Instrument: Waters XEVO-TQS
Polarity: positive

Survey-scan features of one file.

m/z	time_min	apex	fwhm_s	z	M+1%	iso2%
686.819	0.21	2.8e7	7	-	-	-
239.946	0.27	3.1e7	9	-	-	-
760.683	0.27	2.9e7	7	-	-	-
714.918	0.27	2.8e7	18	-	-	-
686.691	0.30	2.9e7	18	-	-	-
612.377	0.32	3.3e7	62	-	-	-
686.883	0.32	2.7e7	9	-	-	-
240.394	0.36	3.1e7	21	-	-	-
535.885	0.46	2.8e7	9	-	-	-
515.850	0.53	3.3e7	15	-	-	-
694.500	0.53	3.0e7	22	-	-	-
459.775	0.57	2.9e7	15	-	-	-
686.819	0.59	3.0e7	10	-	-	-
686.755	0.59	2.9e7	38	-	-	-
326.433	0.61	3.0e7	10	-	-	-
536.077	0.61	2.9e7	9	-	-	-
535.949	0.63	2.9e7	10	-	-	-
536.141	0.63	2.9e7	11	-	-	-
714.790	0.67	3.1e7	33	-	-	-
536.013	0.67	3.0e7	13	-	-	-
535.821	0.69	2.9e7	8	-	-	-
239.946	0.70	3.1e7	37	-	-	-
515.850	0.72	2.9e7	21	-	-	-
760.747	0.74	2.9e7	11	-	-	-
734.184	0.76	2.8e7	21	-	-	-
535.885	0.76	2.8e7	10	-	-	-
834.290	0.80	3.1e7	34	-	-	-
686.691	0.82	3.0e7	27	-	-	-
709.221	0.88	3.2e7	22	-	-	-
609.369	0.88	3.1e7	13	-	-	-
536.077	0.88	3.1e7	6	-	-	-
714.918	0.99	3.0e7	10	-	-	-
459.775	1.09	2.9e7	35	-	-	-
760.555	1.10	3.0e7	7	-	-	-
757.355	1.12	3.1e7	35	-	-	-
609.369	1.14	3.4e7	14	-	-	-
834.354	1.14	3.0e7	19	-	-	-
240.010	1.16	3.3e7	61	-	-	-
694.500	1.16	3.1e7	24	-	-	-
712.486	1.18	3.1e7	10	-	-	-
